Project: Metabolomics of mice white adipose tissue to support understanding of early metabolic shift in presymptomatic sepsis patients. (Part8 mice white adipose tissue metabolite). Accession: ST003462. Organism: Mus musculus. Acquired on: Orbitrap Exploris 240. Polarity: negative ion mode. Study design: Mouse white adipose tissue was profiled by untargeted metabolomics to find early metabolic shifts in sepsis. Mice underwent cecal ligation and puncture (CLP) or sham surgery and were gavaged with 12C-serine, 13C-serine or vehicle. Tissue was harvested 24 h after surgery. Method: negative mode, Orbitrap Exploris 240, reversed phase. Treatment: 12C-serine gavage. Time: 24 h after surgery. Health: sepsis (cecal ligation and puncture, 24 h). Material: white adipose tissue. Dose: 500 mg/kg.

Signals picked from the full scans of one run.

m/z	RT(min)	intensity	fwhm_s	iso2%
104.929	11.41	4.4e4	101	-
274.960	11.41	4.1e4	45	-
462.878	11.42	7.7e4	35	-
417.849	11.42	4.5e4	11	-
541.824	11.42	4.2e4	96	-
228.897	11.42	3.6e4	9	-
342.825	11.42	3.1e4	4	-
223.901	11.43	1.3e5	7	-
219.951	11.43	1.2e5	16	-
127.942	11.43	4.5e4	32	-
407.879	11.43	3.9e4	14	-
259.872	11.43	2.8e4	6	-
321.872	11.43	2.7e4	6	-
598.854	11.44	4.7e4	56	-
690.750	11.44	3.8e4	32	-
320.834	11.44	3.7e4	14	-
678.797	11.44	2.9e4	3	-
544.819	11.45	4.6e4	87	-
271.874	11.45	3.6e4	32	-
539.825	11.45	3.4e4	11	-
214.926	11.45	3.3e4	8	-
123.911	11.45	3.1e4	5	-
522.777	11.46	3.8e4	12	-
306.859	11.46	3.1e4	14	-
744.786	11.46	3.0e4	7	-
493.819	11.46	3.0e4	9	-
164.895	11.47	4.1e4	26	-
187.873	11.47	3.2e4	7	-
464.163	11.47	3.1e4	6	-
116.907	11.47	3.0e4	7	-
372.901	11.48	4.9e4	12	-
276.896	11.48	4.1e4	16	-
455.787	11.48	3.1e4	11	-
141.936	11.48	3.1e4	9	-
561.866	11.48	2.7e4	15	-
305.870	11.51	4.2e4	14	-
517.779	11.51	3.3e4	7	-
340.203	11.51	3.2e4	23	-
355.850	11.52	3.6e4	11	-
403.849	11.52	3.5e4	10	-
284.878	11.52	3.1e4	4	-
208.977	11.52	3.0e4	8	-
860.677	11.52	3.0e4	5	-
204.897	11.52	2.7e4	16	-
404.954	11.52	2.7e4	16	-
793.691	11.53	4.4e4	6	-
238.858	11.53	3.3e4	33	-
219.951	11.54	1.0e5	11	-
290.890	11.54	3.4e4	17	-
398.887	11.54	3.3e4	9	-
790.695	11.54	3.0e4	10	-
550.799	11.54	2.8e4	12	-
264.889	11.55	3.3e4	16	-
162.934	11.55	2.9e4	13	-
535.807	11.56	3.4e4	7	-
756.741	11.57	4.2e4	18	-
319.890	11.57	3.9e4	16	-
414.851	11.57	3.5e4	38	-
367.877	11.57	3.4e4	12	-
407.879	11.57	3.3e4	9	-
507.876	11.57	3.1e4	35	-
189.940	11.57	2.9e4	5	-
236.920	11.57	2.9e4	17	-
397.138	11.57	2.7e4	3	-
212.921	11.58	5.1e4	19	-
271.228	11.58	4.3e4	7	-
136.906	11.59	4.3e4	27	-
89.941	11.59	3.9e4	16	-
201.867	11.59	3.6e4	8	-
530.793	11.59	3.6e4	8	-
204.974	11.59	3.5e4	20	-
251.915	11.59	2.8e4	16	-
365.884	11.60	3.5e4	8	-
180.919	11.60	3.2e4	3	-
199.894	11.60	3.1e4	7	-
464.164	11.60	2.7e4	4	-
324.908	11.62	3.1e4	24	-
394.818	11.62	2.8e4	14	-
214.926	11.62	2.7e4	21	-
321.872	11.63	3.7e4	8	-
384.875	11.63	2.9e4	6	-
669.750	11.64	4.3e4	32	-
616.768	11.64	3.7e4	6	-
538.801	11.64	3.2e4	12	-
666.766	11.64	3.0e4	7	-
557.814	11.64	2.8e4	9	-
166.994	11.65	3.3e4	21	-
165.894	11.65	2.9e4	5	-
141.936	11.65	2.8e4	4	-
124.891	11.66	4.3e4	36	-
209.919	11.66	4.2e4	9	-
330.899	11.66	3.5e4	20	-
306.925	11.66	3.2e4	5	-
450.843	11.66	2.8e4	8	-
223.901	11.67	1.1e5	23	-
766.695	11.67	3.7e4	9	-
525.773	11.67	2.9e4	4	-
339.233	11.68	5.6e4	5	-
256.868	11.68	4.3e4	33	-
539.826	11.68	4.3e4	21	-
233.890	11.68	4.1e4	54	-
266.896	11.68	3.8e4	5	-
588.820	11.68	3.1e4	9	-
191.946	11.68	2.9e4	7	-
121.923	11.69	5.1e4	77	-
673.742	11.69	4.9e4	98	-
155.897	11.69	4.5e4	62	-
426.829	11.69	4.2e4	18	-
333.865	11.69	3.8e4	11	-
372.900	11.69	3.7e4	22	-
308.864	11.69	3.3e4	9	-
187.098	11.69	3.1e4	33	-
114.949	11.69	2.7e4	9	-
679.705	11.70	3.0e4	15	-
556.720	11.70	2.9e4	12	-
346.864	11.71	4.7e4	81	-
216.870	11.71	3.4e4	17	-
154.974	11.71	3.4e4	3	-
394.818	11.71	3.2e4	10	-
248.922	11.71	3.1e4	5	-
594.838	11.71	2.9e4	10	-
557.871	11.72	4.0e4	12	-
452.923	11.72	4.0e4	21	-
348.839	11.72	3.9e4	37	-
538.826	11.72	3.4e4	30	-
234.932	11.72	2.8e4	11	-
321.872	11.72	2.8e4	9	-
102.934	11.74	8.3e4	22	-
402.851	11.74	2.9e4	11	-
320.833	11.75	3.9e4	7	-
616.768	11.75	3.8e4	3	-
181.908	11.75	3.1e4	6	-
680.058	11.76	1.2e5	5	42
219.951	11.76	1.1e5	9	-
670.029	11.76	6.2e4	5	-
357.922	11.76	4.3e4	213	-
384.874	11.76	3.4e4	21	-
418.846	11.76	3.1e4	13	-
102.957	11.76	3.0e4	10	-
223.901	11.77	1.4e5	17	-
672.028	11.77	5.8e4	4	-
671.030	11.77	5.4e4	5	-
397.138	11.77	4.3e4	5	-
517.779	11.77	3.9e4	36	-
127.942	11.77	3.8e4	8	-
174.952	11.77	3.5e4	22	-
285.853	11.77	3.3e4	30	-
260.902	11.77	3.3e4	22	-
493.819	11.77	2.7e4	11	-
324.846	11.78	3.5e4	17	-
141.936	11.78	3.4e4	7	-
611.718	11.78	3.2e4	13	-
343.893	11.78	3.1e4	5	-
328.890	11.78	3.1e4	10	-
204.897	11.78	3.1e4	14	-
157.863	11.78	2.8e4	21	-
89.941	11.78	2.7e4	5	-
147.935	11.78	2.7e4	16	-
203.074	11.79	3.1e4	22	-
417.849	11.80	4.4e4	17	-
426.829	11.80	3.7e4	18	-
464.164	11.80	2.8e4	14	-
219.951	11.81	1.1e5	11	-
468.816	11.81	4.2e4	94	-
117.000	11.81	3.3e4	42	-
149.004	11.82	4.2e4	126	-
187.098	11.82	3.4e4	23	-
186.934	11.82	3.3e4	58	-
327.906	11.82	3.0e4	16	-
553.876	11.82	2.9e4	8	-
327.831	11.83	6.2e4	14	-
262.858	11.83	3.8e4	16	-
189.889	11.83	3.6e4	23	-
678.796	11.83	3.5e4	9	-
344.864	11.83	2.9e4	7	-
192.890	11.85	3.6e4	18	-
306.908	11.85	3.6e4	13	-
305.870	11.85	3.6e4	6	-
164.895	11.85	3.3e4	28	-
535.807	11.85	3.2e4	27	-
251.914	11.85	3.1e4	9	-
102.934	11.86	8.4e4	7	-
218.952	11.86	3.5e4	51	-
522.776	11.86	3.3e4	18	-
330.899	11.86	2.9e4	5	-
257.920	11.87	3.9e4	71	-
325.907	11.88	4.3e4	77	-
342.854	11.88	4.2e4	49	-
208.977	11.88	3.5e4	12	-
748.723	11.88	3.4e4	5	-
159.009	11.88	3.1e4	3	-
131.944	11.88	3.0e4	26	-
275.880	11.88	2.7e4	4	-
231.871	11.89	4.0e4	90	-
138.899	11.89	3.6e4	5	-
228.897	11.89	3.5e4	7	-
319.890	11.89	2.7e4	11	-
519.778	11.90	4.0e4	32	-
178.904	11.90	3.3e4	15	-
365.884	11.91	3.6e4	16	-
261.881	11.91	3.3e4	3	-
403.850	11.91	2.6e4	5	-
219.845	11.92	5.3e4	51	-
488.779	11.92	3.5e4	20	-
102.957	11.92	3.4e4	18	-
256.921	11.92	3.3e4	34	-
130.984	11.92	3.0e4	15	-
122.894	11.93	1.2e5	307	-
241.914	11.93	6.1e4	5	-
112.988	11.93	4.3e4	6	-
142.929	11.93	3.8e4	7	-
290.890	11.93	3.7e4	9	-
285.853	11.93	3.4e4	8	-
206.855	11.94	5.4e4	16	-
238.858	11.94	4.5e4	26	-
172.894	11.94	3.8e4	41	-
214.880	11.94	3.2e4	20	-
320.834	11.94	2.9e4	7	-
236.920	11.94	2.9e4	18	-
294.880	11.95	5.0e4	197	-
174.952	11.95	3.3e4	32	-
348.839	11.95	3.3e4	12	-
215.862	11.95	2.9e4	14	-
318.891	11.97	3.1e4	9	-
477.778	11.98	3.2e4	5	-
191.946	11.98	2.7e4	14	-
165.844	11.99	5.0e4	89	-
305.871	11.99	4.0e4	5	-
157.863	12.00	3.7e4	19	-
398.887	12.00	3.6e4	7	-
231.871	12.00	3.5e4	11	-
119.033	12.00	2.9e4	3	-
219.950	12.01	1.0e5	10	-
462.878	12.01	7.3e4	11	-
556.817	12.01	4.8e4	114	-
264.889	12.01	4.4e4	18	-
271.874	12.01	3.7e4	6	-
455.787	12.01	3.5e4	9	-
417.849	12.01	3.5e4	9	-
414.851	12.01	3.5e4	28	-
324.908	12.01	3.4e4	9	-
330.827	12.01	3.2e4	6	-
204.897	12.01	2.7e4	12	-
102.934	12.02	8.6e4	10	-
690.750	12.02	3.7e4	4	-
343.893	12.02	3.6e4	25	-
162.934	12.02	3.6e4	31	-
522.777	12.03	3.7e4	12	-
276.896	12.03	3.5e4	41	-
525.771	12.03	3.2e4	5	-
204.974	12.04	3.5e4	26	-
325.907	12.04	3.4e4	8	-
482.811	12.04	3.0e4	12	-
356.130	12.05	5.0e4	3	-
452.923	12.05	4.4e4	9	-
308.864	12.06	4.8e4	47	-
608.735	12.06	4.8e4	6	-
403.849	12.06	3.5e4	10	-
228.897	12.06	3.1e4	6	-
89.941	12.06	3.0e4	6	-
402.851	12.06	2.7e4	9	-
280.869	12.06	2.7e4	11	-
175.962	12.08	5.8e4	43	-
123.911	12.08	3.5e4	8	-
678.796	12.08	2.7e4	5	-
223.901	12.09	1.1e5	14	-
102.933	12.09	7.7e4	4	-
165.894	12.10	3.0e4	13	-
147.947	12.11	5.0e4	9	-
174.926	12.11	4.9e4	30	-
248.922	12.11	4.1e4	22	-
328.891	12.11	3.4e4	11	-
147.939	12.11	3.4e4	21	-
397.139	12.11	3.2e4	5	-
285.853	12.11	3.1e4	14	-
404.954	12.11	3.0e4	7	-
669.750	12.12	4.1e4	37	-
181.908	12.12	3.7e4	20	-
319.890	12.12	3.6e4	17	-
657.717	12.12	3.5e4	16	-
263.866	12.13	4.6e4	83	-
305.870	12.13	4.0e4	37	-
320.834	12.13	4.0e4	9	-
302.874	12.13	3.6e4	41	-
394.817	12.13	3.1e4	11	-
292.883	12.13	3.0e4	10	-
147.935	12.13	2.9e4	3	-
102.933	12.14	6.4e4	4	-
766.694	12.14	3.8e4	9	-
556.720	12.14	3.7e4	6	-
216.870	12.14	3.7e4	27	-
342.854	12.14	3.6e4	6	-
321.872	12.14	3.6e4	12	-
816.710	12.14	3.2e4	9	-
532.788	12.14	2.9e4	6	-
603.794	12.14	2.8e4	11	-
530.792	12.14	2.7e4	6	-
219.951	12.15	9.6e4	9	-
641.778	12.15	3.2e4	9	-
299.824	12.15	3.0e4	8	-
611.718	12.15	3.0e4	10	-
667.704	12.15	3.0e4	30	-
342.825	12.15	2.9e4	9	-
793.691	12.16	4.3e4	55	-
330.899	12.16	3.2e4	31	-
274.960	12.17	4.4e4	92	-
591.762	12.17	3.5e4	5	-
407.879	12.18	3.5e4	25	-
132.923	12.18	3.3e4	18	-
178.904	12.18	3.2e4	31	-
519.778	12.18	2.9e4	6	-
340.203	12.18	2.8e4	9	-
355.849	12.20	4.1e4	20	-
136.872	12.20	2.9e4	6	-
860.677	12.20	2.7e4	13	-
131.944	12.21	3.3e4	29	-
89.941	12.21	3.3e4	19	-
488.778	12.21	3.1e4	12	-
289.895	12.22	4.6e4	133	-
141.936	12.23	3.6e4	24	-
550.799	12.23	3.6e4	14	-
398.887	12.23	3.0e4	13	-
230.905	12.23	2.8e4	6	-
134.988	12.23	2.7e4	9	-
321.889	12.23	2.7e4	5	-
250.884	12.24	3.8e4	35	-
327.906	12.24	3.2e4	15	-
124.891	12.24	3.1e4	26	-
158.893	12.24	3.1e4	21	-
608.735	12.24	2.8e4	7	-
260.917	12.25	4.4e4	58	-
372.901	12.25	3.7e4	24	-
159.008	12.25	3.0e4	12	-
191.946	12.25	2.8e4	5	-
588.820	12.26	3.0e4	5	-
679.705	12.26	2.9e4	12	-
418.846	12.26	2.9e4	5	-
127.942	12.27	4.5e4	30	-
557.871	12.27	3.7e4	35	-
495.791	12.27	3.6e4	4	-
507.876	12.27	2.9e4	15	-
262.858	12.27	2.7e4	5	-
201.866	12.27	2.7e4	10	-
219.951	12.28	1.2e5	19	-
102.934	12.28	7.8e4	7	-
463.891	12.28	4.4e4	22	-
616.768	12.28	3.9e4	5	-
766.695	12.28	3.6e4	4	-
223.901	12.29	1.2e5	11	-
466.796	12.29	4.3e4	14	-
199.887	12.29	4.2e4	49	-
481.793	12.29	3.4e4	6	-
147.935	12.29	2.8e4	8	-
535.807	12.29	2.7e4	7	-
251.915	12.31	3.4e4	20	-
189.940	12.32	4.4e4	32	-
611.717	12.32	3.9e4	6	-
330.827	12.32	3.1e4	14	-
199.851	12.32	2.8e4	5	-
348.839	12.32	2.7e4	9	-
236.920	12.33	2.7e4	17	-
104.929	12.34	4.2e4	3	-
123.911	12.34	3.2e4	12	-
100.953	12.34	3.1e4	5	-
178.961	12.34	2.8e4	8	-
212.921	12.35	5.5e4	4	-
248.922	12.35	3.5e4	14	-
192.890	12.35	3.2e4	11	-
203.074	12.35	3.2e4	6	-
299.825	12.35	3.0e4	3	-
146.884	12.35	3.0e4	16	-
402.851	12.35	2.7e4	11	-
290.890	12.35	2.7e4	6	-
259.872	12.35	2.7e4	9	-
344.864	12.36	4.0e4	22	-
228.897	12.36	3.2e4	22	-
527.808	12.36	3.0e4	11	-
579.814	12.37	3.1e4	14	-
166.994	12.37	3.1e4	28	-
209.919	12.38	4.4e4	15	-
451.808	12.38	3.7e4	71	-
193.997	12.38	3.7e4	11	-
265.148	12.38	3.2e4	4	-
860.679	12.38	3.0e4	3	-
365.884	12.39	3.5e4	13	-
454.135	12.40	4.5e4	7	-
556.720	12.40	3.4e4	26	-
101.981	12.40	3.4e4	36	-
657.717	12.40	2.7e4	6	-
464.164	12.41	8.7e4	7	-
474.193	12.41	7.0e4	7	-
766.695	12.41	3.9e4	5	-
417.850	12.41	3.3e4	16	-
561.865	12.41	3.0e4	6	-
608.736	12.41	3.0e4	5	-
318.891	12.41	2.8e4	8	-
162.934	12.43	3.4e4	13	-
266.896	12.44	4.8e4	42	-
208.977	12.44	3.7e4	13	-
517.779	12.44	3.6e4	7	-
